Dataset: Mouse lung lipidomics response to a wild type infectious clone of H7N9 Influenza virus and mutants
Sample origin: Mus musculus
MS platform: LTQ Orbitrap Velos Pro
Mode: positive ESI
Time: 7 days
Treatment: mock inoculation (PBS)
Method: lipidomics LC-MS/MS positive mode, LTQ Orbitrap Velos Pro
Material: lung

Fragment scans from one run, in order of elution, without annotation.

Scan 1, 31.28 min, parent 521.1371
281.0357, 19 / 282.0287, 12 / 283.0668, 32 / 503.5602, 5 / 505.1006, 100

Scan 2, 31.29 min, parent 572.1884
373.2139, 15 / 374.1911, 8 / 375.0915, 20 / 387.3782, 3 / 522.2612, 11 / 523.1265, 100 / 553.7074, 4 / 554.4558, 8 / 555.3845, 7

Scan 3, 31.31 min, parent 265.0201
97.0511, 4 / 99.0267, 4 / 117.1217, 4 / 123.0859, 8 / 127.0535, 5 / 135.0570, 3 / 137.0880, 10 / 149.0664, 12 / 151.1377, 8 / 159.0920, 4 / 163.1401, 4 / 165.0682, 7 / 173.0517, 3 / 177.1991, 7 / 189.0282, 3 / 191.1248, 4 / 203.1058, 4 / 205.2052, 12 / 207.2328, 5 / 208.1413, 3 / 219.2311, 10 / 221.1251, 10 / 223.1606, 6 / 229.2117, 14 / 237.2133, 5 / 246.1860, 14 / 247.2155, 100 / 248.1457, 7

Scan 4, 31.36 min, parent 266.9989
123.1556, 7 / 125.0971, 5 / 133.0792, 4 / 137.0858, 5 / 155.0942, 8 / 169.0578, 11 / 183.0299, 4 / 185.1154, 4 / 193.0707, 4 / 195.1712, 4 / 207.2227, 11 / 211.1389, 25 / 221.0436, 9 / 223.1626, 3 / 224.1784, 3 / 231.2358, 16 / 239.2502, 6 / 248.1212, 5 / 249.1689, 100 / 250.2731, 4

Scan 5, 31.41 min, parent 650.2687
184.1829, 12 / 239.2488, 14 / 370.9969, 19 / 465.2921, 49 / 477.1367, 12 / 509.5959, 27 / 519.1089, 81 / 533.5781, 13 / 535.6453, 12 / 539.2676, 18 / 545.5039, 12 / 554.5336, 11 / 569.5562, 11 / 573.5089, 30 / 574.4318, 11 / 576.3384, 14 / 586.7811, 12 / 587.5320, 19 / 588.6525, 18 / 591.6379, 13 / 592.4669, 11 / 604.4980, 12 / 605.4539, 100 / 607.1889, 12 / 614.3562, 14 / 631.7272, 35 / 632.4999, 100 / 633.4510, 23

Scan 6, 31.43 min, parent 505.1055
147.0657, 8 / 149.0448, 100 / 150.0435, 10 / 151.0415, 27 / 167.0553, 19 / 221.0842, 14 / 222.0848, 4 / 223.0802, 7 / 239.0951, 5 / 281.0510, 32 / 282.0518, 15 / 283.0479, 36 / 299.0618, 35 / 300.0618, 17 / 301.0589, 41 / 328.9635, 10 / 341.0188, 4 / 343.0161, 10 / 344.9759, 17 / 345.9766, 8 / 346.9738, 41 / 359.0290, 5 / 360.0288, 5 / 361.0250, 16 / 400.9820, 4 / 415.0343, 4 / 416.0344, 4 / 417.0350, 39

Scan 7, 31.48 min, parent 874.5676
184.0251, 4 / 524.3301, 10 / 575.6962, 8 / 577.5544, 4 / 590.2654, 12 / 592.3317, 3 / 601.6237, 4 / 614.4310, 6 / 653.5343, 5 / 689.6188, 100 / 690.7125, 6 / 702.3595, 8 / 733.6052, 9 / 756.5426, 13 / 770.5176, 4 / 787.5582, 30 / 788.7335, 5 / 800.6041, 5 / 806.7651, 6 / 814.5596, 5 / 815.6213, 8 / 824.7303, 15 / 838.5157, 10 / 839.6011, 6 / 842.6276, 17 / 856.5699, 40 / 857.6257, 6 / 861.8038, 3

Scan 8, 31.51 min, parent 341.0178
95.0649, 17 / 109.1394, 9 / 113.1023, 9 / 123.1627, 5 / 131.0644, 9 / 137.0789, 10 / 139.1069, 6 / 163.2059, 5 / 183.1183, 7 / 185.0066, 6 / 215.1305, 8 / 229.1369, 5 / 235.2759, 6 / 241.2272, 6 / 253.2910, 19 / 267.1195, 36 / 271.1055, 5 / 278.1907, 7 / 281.1142, 100 / 283.0791, 17 / 285.2931, 30 / 295.2490, 19 / 296.2421, 14 / 305.3126, 12 / 322.3938, 30 / 323.3415, 90 / 325.1221, 64 / 326.0572, 47

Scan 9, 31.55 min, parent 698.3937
184.1237, 38 / 251.1389, 19 / 295.2127, 11 / 313.1734, 13 / 341.2559, 12 / 369.1726, 15 / 411.4379, 10 / 414.2129, 11 / 438.0352, 21 / 443.1869, 10 / 492.5338, 10 / 496.5063, 11 / 497.5473, 16 / 513.3682, 28 / 539.3849, 11 / 557.5683, 53 / 563.4888, 12 / 574.6373, 12 / 600.5159, 54 / 617.4933, 10 / 635.4373, 23 / 640.6711, 16 / 653.4302, 100 / 655.3377, 19 / 663.6239, 16 / 666.5339, 11 / 680.4880, 96 / 681.2418, 25

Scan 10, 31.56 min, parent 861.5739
107.0490, 36 / 110.0223, 4 / 120.9658, 14 / 163.1115, 71 / 178.8862, 5 / 181.9747, 5 / 184.0732, 44 / 207.9978, 71 / 209.0003, 7 / 213.0909, 11 / 219.1739, 100 / 236.7468, 4 / 380.1796, 6 / 419.4266, 5 / 482.7226, 5 / 486.2212, 21 / 498.2224, 15 / 524.2563, 5 / 579.8469, 4 / 592.2647, 28 / 631.8643, 5 / 654.5491, 10 / 676.5351, 20 / 684.5455, 4 / 698.0157, 5 / 711.5734, 5 / 774.5065, 20 / 861.5714, 21

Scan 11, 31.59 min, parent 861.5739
213.1371, 3 / 219.1528, 10 / 468.3782, 4 / 486.3340, 5 / 498.2494, 14 / 524.3466, 12 / 552.5063, 4 / 591.3216, 5 / 592.2780, 100 / 601.6052, 5 / 630.1707, 3 / 643.6404, 3 / 648.3365, 18 / 654.6782, 8 / 676.5962, 31 / 704.4581, 3 / 770.6223, 4 / 774.4994, 25 / 787.6305, 15 / 788.6890, 5 / 802.6130, 5 / 843.6721, 11 / 844.6523, 3

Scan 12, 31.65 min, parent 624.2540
184.0774, 6 / 221.1149, 28 / 295.0756, 39 / 325.2709, 7 / 356.1078, 5 / 367.3116, 7 / 369.1583, 18 / 425.4746, 6 / 431.0642, 10 / 439.3374, 100 / 443.1614, 14 / 464.8259, 7 / 473.3840, 5 / 483.5384, 6 / 491.4747, 5 / 492.3650, 5 / 519.2887, 15 / 533.4941, 15 / 543.5345, 12 / 561.5642, 55 / 563.6425, 7 / 564.5973, 7 / 566.5422, 19 / 579.5215, 39 / 588.0273, 6 / 605.6878, 20 / 606.4686, 93 / 607.3606, 41

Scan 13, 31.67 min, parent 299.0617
125.1554, 8 / 142.8934, 6 / 163.9910, 5 / 169.0783, 9 / 184.1070, 9 / 189.8805, 7 / 199.0804, 35 / 207.0801, 6 / 214.1382, 6 / 217.1467, 30 / 225.1276, 7 / 239.1365, 28 / 240.1776, 11 / 240.9168, 6 / 242.1852, 6 / 249.2311, 6 / 253.2276, 35 / 254.1783, 38 / 255.1664, 6 / 257.2328, 32 / 263.2702, 17 / 267.1616, 6 / 268.1951, 5 / 271.1694, 6 / 280.3143, 5 / 281.2099, 100 / 282.1659, 14 / 283.0597, 55

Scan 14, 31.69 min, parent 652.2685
157.0042, 6 / 193.1542, 5 / 201.1062, 4 / 209.0660, 5 / 213.1320, 4 / 267.3067, 5 / 341.3602, 28 / 342.3058, 13 / 367.3002, 6 / 447.3319, 4 / 467.4075, 64 / 490.8518, 4 / 511.4673, 10 / 520.8848, 12 / 529.3388, 5 / 540.4772, 5 / 571.5697, 15 / 575.4830, 6 / 576.5431, 8 / 589.4988, 22 / 592.4221, 8 / 594.5071, 9 / 597.3216, 62 / 607.3658, 28 / 608.1586, 6 / 617.3775, 4 / 634.3663, 100 / 635.3421, 22

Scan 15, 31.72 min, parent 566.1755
184.0594, 4 / 223.1527, 10 / 281.0700, 15 / 297.0996, 8 / 299.0069, 14 / 344.3041, 4 / 371.1154, 7 / 372.1664, 10 / 503.3539, 13 / 521.0348, 100 / 521.7947, 8 / 534.5474, 3 / 547.6708, 6 / 548.5355, 38 / 549.3151, 5

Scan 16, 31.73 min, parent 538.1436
281.1076, 6 / 281.9837, 5 / 283.0071, 11 / 505.1295, 27 / 521.1129, 100

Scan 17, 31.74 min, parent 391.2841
71.0800, 15 / 113.0876, 34 / 148.9588, 100 / 166.9620, 20 / 261.0734, 20 / 279.0763, 100 / 373.2781, 7

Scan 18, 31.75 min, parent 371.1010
116.9680, 25 / 195.0358, 100 / 266.9987, 3 / 268.9495, 8 / 285.0096, 17 / 310.9968, 8 / 329.0074, 5 / 355.0695, 9

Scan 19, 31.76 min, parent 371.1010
129.0307, 4 / 147.0261, 5 / 195.0054, 5 / 241.1638, 4 / 259.1573, 13 / 329.0286, 19 / 353.0284, 5 / 355.1062, 100

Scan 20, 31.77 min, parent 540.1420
283.0952, 5 / 340.3286, 5 / 459.5102, 9 / 477.4185, 22 / 479.3073, 6 / 480.1896, 5 / 494.5154, 4 / 495.4106, 23 / 504.6627, 5 / 507.1351, 17 / 521.7405, 14 / 522.4946, 29 / 523.1813, 100 / 531.9826, 4

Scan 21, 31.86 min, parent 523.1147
151.0843, 6 / 207.0703, 8 / 223.0207, 35 / 224.0388, 11 / 225.0342, 26 / 280.9948, 61 / 282.0004, 24 / 283.0142, 77 / 285.0673, 5 / 297.0884, 19 / 298.1421, 14 / 299.0312, 40 / 299.8633, 5 / 301.0315, 30 / 446.2767, 8 / 459.4311, 15 / 460.3862, 13 / 463.3905, 10 / 465.4700, 6 / 477.5793, 26 / 478.5346, 7 / 481.1592, 20 / 487.0916, 14 / 491.1443, 8 / 504.3784, 38 / 505.2774, 100 / 506.2400, 10 / 507.2155, 31

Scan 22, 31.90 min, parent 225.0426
111.1335, 3 / 137.0692, 3 / 150.9854, 3 / 165.1002, 8 / 179.1208, 8 / 183.1178, 22 / 189.0585, 7 / 197.0672, 5 / 207.0545, 50 / 207.9685, 3 / 208.9001, 100

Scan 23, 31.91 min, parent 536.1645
147.0654, 4 / 149.0447, 50 / 167.0551, 10 / 221.0837, 12 / 223.0632, 10 / 239.0946, 5 / 281.0509, 79 / 299.0614, 100 / 326.9647, 5 / 341.0177, 10 / 344.9758, 14 / 359.0283, 16 / 415.0363, 58 / 503.1058, 9

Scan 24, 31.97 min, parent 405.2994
110.8868, 5 / 116.0059, 6 / 149.0231, 100 / 184.1581, 6

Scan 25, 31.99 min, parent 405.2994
99.0521, 56 / 113.1057, 31 / 127.0573, 35 / 141.1732, 53 / 148.9715, 26 / 223.0915, 4 / 233.1347, 6 / 247.1043, 100 / 261.1100, 58 / 265.1665, 16 / 274.2838, 4 / 275.1367, 50 / 279.3114, 19 / 289.1269, 60 / 293.1663, 9 / 300.2379, 3 / 303.2208, 8 / 307.1732, 18 / 309.2646, 4 / 331.3944, 4 / 342.1174, 12 / 345.1434, 4 / 351.3228, 3 / 355.3781, 4 / 360.4261, 14 / 361.2514, 4 / 387.3848, 44 / 388.2874, 9

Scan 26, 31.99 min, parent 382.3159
100.1126, 5 / 103.0754, 100 / 104.8997, 3 / 155.1964, 3 / 174.8093, 4 / 205.9468, 3 / 249.1014, 4 / 319.2253, 3 / 341.9830, 3 / 364.2048, 5 / 382.3157, 15

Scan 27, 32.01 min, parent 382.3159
103.0220, 100 / 175.0796, 60 / 323.2444, 5 / 336.3378, 3 / 337.2737, 31 / 364.3275, 31 / 365.3058, 8

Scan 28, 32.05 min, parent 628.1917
269.2337, 6 / 341.2369, 100 / 342.2381, 28 / 489.0601, 6 / 505.1585, 7 / 583.3734, 3 / 584.2972, 3 / 593.1355, 4 / 610.4894, 7 / 611.4774, 14

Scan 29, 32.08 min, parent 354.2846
103.0673, 100 / 175.0930, 77 / 266.9742, 12 / 309.2549, 4 / 336.3044, 8 / 337.2397, 33

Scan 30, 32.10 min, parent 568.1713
207.9367, 4 / 283.0855, 17 / 297.7552, 4 / 299.1288, 10 / 301.0189, 7 / 326.1888, 6 / 356.2987, 3 / 371.1301, 29 / 394.9396, 3 / 406.2756, 4 / 418.3707, 3 / 436.3728, 3 / 451.3069, 7 / 459.4431, 3 / 465.3375, 3 / 477.5368, 5 / 487.3401, 4 / 503.4323, 5 / 505.4736, 27 / 508.2121, 7 / 510.4333, 5 / 518.5878, 4 / 519.2866, 55 / 522.0181, 12 / 523.2034, 100 / 550.4215, 11 / 551.3605, 7 / 559.9789, 8
